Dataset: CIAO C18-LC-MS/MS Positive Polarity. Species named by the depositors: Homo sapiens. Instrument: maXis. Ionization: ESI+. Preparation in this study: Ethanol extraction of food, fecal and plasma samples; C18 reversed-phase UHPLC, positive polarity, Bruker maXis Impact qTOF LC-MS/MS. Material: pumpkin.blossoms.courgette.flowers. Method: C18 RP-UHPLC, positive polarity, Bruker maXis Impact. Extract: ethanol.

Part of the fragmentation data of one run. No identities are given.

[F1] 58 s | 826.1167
623.034  0.14
622.029  1.00
205.098  0.10
189.077  0.04
188.072  0.35

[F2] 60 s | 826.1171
623.033  0.15
622.029  1.00
205.098  0.12
188.072  0.32

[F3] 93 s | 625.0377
623.032  0.19
622.029  1.00
558.017  0.04
540.007  0.12
477.991  0.04

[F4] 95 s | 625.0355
623.032  0.19
622.029  1.00
558.017  0.04
540.007  0.12
477.990  0.04

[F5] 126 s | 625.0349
623.032  0.20
622.029  1.00
558.017  0.04
540.006  0.13
477.991  0.04

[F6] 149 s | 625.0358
623.031  0.20
622.029  1.00
558.017  0.04
540.006  0.12
477.990  0.04

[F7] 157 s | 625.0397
623.032  0.19
622.029  1.00
558.016  0.04
540.006  0.12
477.990  0.05

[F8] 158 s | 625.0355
623.031  0.19
622.029  1.00
558.017  0.03
540.007  0.11
477.990  0.04

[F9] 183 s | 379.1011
379.099  1.00
259.113  0.05
217.046  0.27
185.046  0.08
177.056  0.05

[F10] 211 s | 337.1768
215.147  0.12
214.144  1.00
206.085  0.04
169.145  0.07
168.138  0.79
139.132  0.07
138.129  0.40
123.081  0.05
113.095  0.08
70.067  0.04

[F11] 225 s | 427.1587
427.153  0.08
368.044  0.04
317.108  0.09
273.120  0.04
272.118  0.04
271.109  0.22
267.126  0.04
265.109  0.04
243.113  0.07
226.108  0.24
224.100  0.05
214.116  0.04
210.096  0.05
209.103  0.09
208.098  1.00
196.099  0.25
169.137  0.06
168.067  0.14
166.089  0.18
147.043  0.05
143.113  0.04
140.072  0.04

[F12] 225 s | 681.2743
678.243  0.04
623.029  0.05
622.033  0.15
427.155  0.03
345.147  0.07
343.098  0.03
338.149  0.04
337.139  0.15
336.175  0.04
325.118  0.03
321.133  0.06
320.134  0.19
319.129  1.00
314.118  0.04
313.117  0.12
303.053  0.03
302.120  0.14
301.119  0.66
287.114  0.07
283.111  0.03
259.112  0.17
206.083  0.08
204.068  0.13
140.071  0.06

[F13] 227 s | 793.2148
793.210  1.00
650.106  0.11
647.171  0.06
478.162  0.28
477.156  0.68
377.027  0.07
331.105  0.30
303.052  0.05

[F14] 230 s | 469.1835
306.057  0.03
305.055  0.23
304.055  1.00
303.051  0.46
191.084  0.03

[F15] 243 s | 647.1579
647.156  1.00
339.051  0.04
338.042  0.04
333.104  0.03
332.109  0.02
331.102  0.33
329.149  0.02
317.064  0.02
301.121  0.02
195.098  0.02

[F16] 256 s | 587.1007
587.100  1.00
569.094  0.02
559.009  0.03
558.017  0.12
545.119  0.03
544.115  0.04
543.111  0.34
502.100  0.04
501.099  0.15
409.041  0.03
391.028  0.03
356.014  0.02
355.016  0.02
341.056  0.03
340.050  0.08
339.047  0.49
338.042  0.30
329.152  0.02
325.159  0.02
318.071  0.02
317.065  0.07
311.144  0.02
272.045  0.03
271.044  0.14
227.054  0.06
185.044  0.03
167.032  0.02
127.000  0.03

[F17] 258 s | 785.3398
358.150  0.05
357.143  0.20
273.133  0.20
272.129  1.00
205.076  0.04
204.066  0.42

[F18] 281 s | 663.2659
508.201  0.05
384.123  0.05
345.145  0.05
341.153  0.07
337.141  0.16
331.081  0.05
327.132  0.16
321.136  0.06
320.136  0.16
319.130  1.00
303.122  0.05
302.124  0.17
301.118  0.97
281.137  0.07
259.110  0.16
257.132  0.06
197.081  0.05
123.045  0.06

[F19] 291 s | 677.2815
472.144  0.04
337.141  0.19
320.134  0.20
319.129  1.00
309.125  0.07
302.123  0.16
301.118  0.69
260.117  0.03
259.110  0.11
204.066  0.13
123.041  0.04

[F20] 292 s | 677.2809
337.141  0.13
320.132  0.17
319.130  1.00
309.124  0.05
302.123  0.15
301.119  0.82
273.127  0.03
259.110  0.17
204.066  0.13

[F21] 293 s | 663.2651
557.089  0.04
555.076  0.05
531.072  0.06
423.057  0.05
403.135  0.05
370.045  0.05
346.162  0.05
345.157  0.06
337.138  0.07
331.082  0.09
328.139  0.05
327.135  0.17
323.152  0.05
320.139  0.20
319.130  1.00
302.122  0.15
301.119  0.93
295.110  0.14
271.115  0.06
260.111  0.07
259.109  0.25
253.106  0.05
251.125  0.05
202.109  0.04
197.078  0.04
193.085  0.04
137.058  0.05
123.043  0.08

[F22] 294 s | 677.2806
553.061  0.08
549.083  0.03
541.061  0.05
433.189  0.04
405.053  0.04
393.184  0.03
387.036  0.03
343.186  0.03
338.144  0.04
337.143  0.11
323.098  0.04
320.133  0.13
319.129  1.00
309.126  0.05
302.121  0.10
301.121  0.98
295.114  0.06
271.113  0.05
260.113  0.07
259.110  0.14
257.126  0.04
209.085  0.05
204.064  0.20
197.083  0.05
190.084  0.03
151.110  0.04
150.092  0.04
123.044  0.04

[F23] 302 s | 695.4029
695.401  0.05
385.191  0.11
369.187  0.04
368.183  0.18
367.180  1.00
364.210  0.05
351.215  0.08

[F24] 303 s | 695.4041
695.401  0.04
386.185  0.04
385.189  0.14
373.195  0.04
369.187  0.06
368.183  0.18
367.180  1.00
365.198  0.04
364.211  0.11
351.217  0.14

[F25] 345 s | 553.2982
553.297  1.00
551.284  0.19
363.178  0.05
311.144  0.07
307.153  0.05
295.189  0.04
295.118  0.12
268.131  0.06
267.119  0.08
257.154  0.05
251.127  0.05
237.147  0.04
223.091  0.04
211.099  0.05
209.085  0.08
193.087  0.06
181.085  0.08
179.069  0.06
171.038  0.05
124.046  0.05
123.081  0.06
123.042  0.15
109.064  0.07
99.045  0.05
97.065  0.07

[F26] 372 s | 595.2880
363.175  0.05
337.262  0.05
336.260  0.24
335.258  1.00
333.202  0.05
309.131  0.05
307.157  0.06
295.153  0.07
295.120  0.05
293.172  0.04
271.115  0.05
253.149  0.04
237.110  0.05
223.096  0.05
209.082  0.11
197.082  0.05
192.079  0.04
181.126  0.04
181.085  0.07
169.086  0.04
163.077  0.04
139.008  0.04
137.057  0.05
123.082  0.05
123.042  0.09
111.081  0.07
107.088  0.06
95.087  0.10

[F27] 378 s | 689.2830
689.282  1.00
672.274  0.07
671.269  0.05
660.272  0.05
659.270  0.10
658.258  0.15
657.254  0.06
437.200  0.12
398.189  0.04
391.248  0.06
385.183  0.05
383.166  0.06
353.270  0.06
353.194  0.06
335.256  0.06
333.200  0.05
295.153  0.04
271.114  0.07
261.221  0.11
253.106  0.07
237.110  0.08
235.131  0.04
213.038  0.04
209.080  0.10
197.078  0.08
195.098  0.06
137.058  0.09
123.040  0.05

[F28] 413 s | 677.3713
677.371  1.00
516.322  0.03
515.322  0.11
385.182  0.01
379.179  0.01
353.191  0.01
347.099  0.01
323.151  0.01
319.217  0.01
315.290  0.01
311.155  0.01
295.155  0.01
255.119  0.01
253.142  0.01
253.101  0.01
233.114  0.01
223.091  0.01
211.092  0.01
209.077  0.01
197.081  0.01
195.099  0.01
183.065  0.01
181.083  0.01
137.098  0.01
137.059  0.01
123.081  0.01
123.042  0.01
97.066  0.01

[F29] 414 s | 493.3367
491.212  0.05
335.182  0.05
331.288  0.11
314.276  0.13
313.275  0.48
293.136  0.05
267.128  0.05
257.250  0.05
251.128  0.09
240.243  0.07
239.237  0.22
237.110  0.11
209.081  0.06
197.077  0.06
184.074  1.00
179.072  0.07
177.087  0.05
171.036  0.06
155.014  0.08
139.073  0.06
137.059  0.06
135.120  0.07
125.001  0.06
123.116  0.06
123.042  0.11
121.063  0.07
109.101  0.11
109.067  0.05

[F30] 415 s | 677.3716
677.372  1.00
675.281  0.01
516.330  0.02
515.320  0.13
429.176  0.02
419.197  0.02
383.168  0.02
357.156  0.02
347.097  0.02
339.283  0.02
335.131  0.01
325.159  0.02
311.150  0.03
309.134  0.02
300.089  0.01
295.121  0.02
253.100  0.02
237.108  0.02
224.100  0.02
211.091  0.02
209.078  0.03
207.100  0.02
197.078  0.02
193.086  0.02
179.069  0.02
165.053  0.02
137.058  0.03
123.042  0.06

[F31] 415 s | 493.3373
491.323  0.05
491.246  0.04
336.190  0.05
314.278  0.07
313.275  0.16
307.155  0.04
279.114  0.08
251.126  0.07
239.239  0.06
223.095  0.05
219.212  0.04
211.097  0.07
193.085  0.10
185.078  0.05
184.074  1.00
181.084  0.05
157.022  0.05
139.007  0.07
123.084  0.05
123.042  0.12
95.088  0.08

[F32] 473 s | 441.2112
314.278  0.20
313.275  1.00
283.116  0.04
251.128  0.03
251.088  0.03
237.112  0.04
201.053  0.07
195.101  0.03
183.043  0.48
156.013  0.03
155.011  0.52
127.017  0.26
123.118  0.03
123.041  0.04
98.985  0.27
85.103  0.04

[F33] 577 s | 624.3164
622.311  0.41
622.028  1.00
621.307  0.77
562.290  0.11
561.287  0.24
558.017  0.04
540.007  0.12
477.989  0.05

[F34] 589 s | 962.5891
962.588  1.00
799.536  0.01
684.359  0.03
683.359  0.08
682.347  0.02
681.340  0.06
489.232  0.01
267.120  0.01
197.079  0.01
195.099  0.01
193.085  0.01
137.058  0.01
123.042  0.02

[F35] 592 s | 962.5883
962.589  1.00
736.532  0.06
683.358  0.05
681.341  0.08
517.234  0.03
499.261  0.04
453.213  0.03
441.206  0.06
427.198  0.04
415.197  0.04
403.194  0.04
367.169  0.04
325.165  0.04
271.125  0.06
267.127  0.04
255.119  0.06
237.112  0.04
235.095  0.04
233.116  0.04
211.094  0.03
209.078  0.05
197.076  0.04
195.100  0.04
193.085  0.04
181.084  0.08
137.059  0.07
125.023  0.04
123.043  0.09

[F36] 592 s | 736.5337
736.533  1.00
482.308  0.01
357.154  0.01
341.158  0.01
311.149  0.01
283.115  0.01
271.115  0.01
255.123  0.01
237.114  0.01
223.098  0.01
209.079  0.01
197.079  0.01
181.083  0.01
137.059  0.01
123.042  0.02

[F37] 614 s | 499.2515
499.251  0.19
369.189  0.12
367.176  0.13
309.168  0.19
295.148  0.20
283.119  0.13
267.124  0.14
255.116  0.15
253.141  0.22
253.105  0.29
251.124  0.12
251.088  0.11
237.111  0.45
235.135  0.24
223.096  0.20
209.080  0.23
197.080  0.23
195.101  0.21
193.084  0.27
181.083  0.34
179.106  0.24
179.069  0.33
177.093  0.17
165.052  0.18
137.058  0.28
123.081  0.15
123.043  1.00
121.063  0.19

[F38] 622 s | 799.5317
799.533  1.00
522.313  0.03
521.308  0.11
520.298  0.05
519.295  0.11
441.211  0.02
385.186  0.02
381.189  0.02
369.191  0.01
367.171  0.01
337.275  0.02
335.258  0.01
311.147  0.01
295.151  0.02
293.140  0.01
271.116  0.01
267.122  0.01
237.112  0.03
223.096  0.02
211.095  0.01
209.080  0.03
197.078  0.02
195.100  0.02
193.083  0.01
184.074  0.02
181.085  0.01
137.058  0.02
123.042  0.03

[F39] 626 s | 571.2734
569.291  0.31
329.158  0.19
325.161  0.23
323.146  0.27
311.148  0.52
309.170  0.25
309.133  0.32
295.152  0.26
267.122  0.31
255.121  0.31
253.106  0.30
251.125  0.25
237.111  0.48
235.132  0.18
223.096  0.24
209.079  0.53
207.099  0.20
197.079  0.44
195.100  0.38
193.084  0.34
181.085  0.31
179.106  0.21
151.077  0.19
139.074  0.25
137.059  0.61
123.080  0.29
123.043  1.00
121.064  0.28

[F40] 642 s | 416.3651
416.365  0.32
191.108  0.24
177.092  0.10
152.082  0.16
151.076  1.00
150.068  0.25
149.096  0.04
123.082  0.06
122.074  0.03

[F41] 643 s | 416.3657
416.366  0.27
192.114  0.03
191.108  0.24
177.091  0.08
164.083  0.03
152.082  0.15
151.076  1.00
150.068  0.22
137.059  0.04
135.082  0.04
123.082  0.06
122.074  0.04

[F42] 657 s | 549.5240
547.506  1.00
547.356  0.54
531.515  0.74
307.149  0.40
295.150  0.45
295.116  0.49
279.123  0.45
237.112  0.75
211.095  0.39
207.099  0.39
205.195  0.36
197.078  0.64
195.102  0.39
193.084  0.55
181.084  0.56
151.147  0.50
137.134  0.44
137.097  0.61
137.058  0.49
135.119  0.37
123.116  0.48
123.082  0.53
123.043  0.91
121.101  0.38
111.118  0.39
109.102  0.80
97.067  0.48
83.087  0.42

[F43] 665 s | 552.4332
552.434  0.36
550.630  0.93
460.372  0.91
295.152  0.41
251.128  0.37
237.110  0.43
211.147  0.41
209.132  0.49
197.133  0.48
187.149  0.46
185.134  0.51
177.164  0.35
175.149  1.00
173.134  0.39
171.117  0.73
161.133  0.44
159.116  0.60
157.101  0.99
147.117  0.71
145.102  0.59
143.086  0.37
133.102  0.56
123.117  0.39
123.043  0.56
121.103  0.67
119.086  0.98
109.101  0.40
107.086  0.43

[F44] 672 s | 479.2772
479.280  1.00
422.210  0.13
421.201  0.14
295.152  0.19
279.121  0.13
277.142  0.17
254.156  0.18
251.128  0.18
237.112  0.23
235.132  0.21
225.127  0.16
224.121  0.36
223.096  0.17
209.081  0.15
195.102  0.15
193.085  0.26
181.085  0.20
179.108  0.21
179.068  0.16
177.090  0.14
137.099  0.16
137.059  0.25
123.081  0.36
123.044  0.21
115.076  0.17
109.102  0.17
97.065  0.20
95.088  0.15

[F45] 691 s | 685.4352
685.436  1.00
683.594  0.01
385.182  0.02
381.191  0.03
369.188  0.02
369.151  0.01
367.172  0.02
353.161  0.02
345.157  0.01
329.158  0.03
327.141  0.02
325.162  0.02
323.150  0.02
311.149  0.02
279.118  0.01
255.122  0.03
253.105  0.02
237.110  0.04
223.095  0.02
209.079  0.02
197.079  0.03
193.085  0.02
183.062  0.01
181.084  0.02
179.070  0.02
137.058  0.03
123.043  0.03
109.102  0.01

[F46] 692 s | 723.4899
686.441  0.22
685.436  0.51
665.459  0.09
664.457  0.30
663.453  0.63
609.398  0.08
608.394  0.41
607.392  0.99
553.338  0.08
552.332  0.41
551.329  1.00
497.273  0.06
496.271  0.35
495.266  0.95
440.208  0.05
439.205  0.18
197.078  0.03
123.042  0.04

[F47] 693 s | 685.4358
685.435  1.00
683.601  0.02
397.189  0.01
385.184  0.02
381.193  0.01
369.186  0.02
367.172  0.02
357.151  0.01
353.158  0.01
341.157  0.02
329.157  0.03
325.164  0.02
323.148  0.02
311.146  0.01
309.168  0.01
295.151  0.02
255.125  0.01
251.127  0.01
237.113  0.02
223.095  0.01
209.078  0.02
197.083  0.02
195.100  0.01
193.084  0.01
181.085  0.02
137.058  0.02
123.081  0.01
123.043  0.03

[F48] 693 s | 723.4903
686.440  0.19
685.435  0.58
665.457  0.07
664.457  0.27
663.454  0.58
609.400  0.10
608.393  0.35
607.392  0.89
553.334  0.08
552.333  0.38
551.329  1.00
497.273  0.07
496.270  0.30
495.267  0.82
440.211  0.04
439.206  0.19

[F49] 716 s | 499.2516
499.257  0.26
497.271  0.20
295.151  0.38
265.106  0.16
255.124  0.25
251.126  0.22
239.089  0.18
237.109  0.54
235.130  0.22
223.095  0.25
221.119  0.19
209.079  0.20
197.079  0.36
195.099  0.23
193.084  0.28
183.066  0.16
181.084  0.54
179.107  0.22
179.070  0.27
163.072  0.15
153.054  0.17
139.075  0.16
137.059  0.29
123.083  0.26
123.043  1.00
121.103  0.21
121.065  0.22
99.046  0.24

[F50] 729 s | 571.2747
569.291  0.24
381.189  0.19
329.155  0.37
325.162  0.20
311.150  0.35
309.168  0.20
309.131  0.24
295.153  0.36
295.116  0.38
283.118  0.20
281.135  0.19
267.119  0.22
255.121  0.35
253.105  0.19
251.126  0.31
237.112  0.47
223.095  0.27
221.118  0.20
211.094  0.22
209.079  0.53
197.078  0.61
195.100  0.57
193.083  0.46
181.084  0.45
179.105  0.30
179.070  0.19
137.058  0.58
123.042  1.00

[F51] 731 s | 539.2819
539.284  0.17
537.265  0.29
351.182  0.14
295.152  0.38
295.119  0.19
293.135  0.18
283.280  0.17
283.118  0.15
282.280  1.00
281.295  0.16
281.138  0.14
277.144  0.19
277.105  0.16
253.109  0.16
251.129  0.30
237.111  0.47
235.131  0.19
223.095  0.16
221.116  0.17
209.079  0.29
197.079  0.16
195.101  0.22
193.084  0.19
181.086  0.26
179.106  0.14
179.068  0.18
137.060  0.14
123.042  0.44
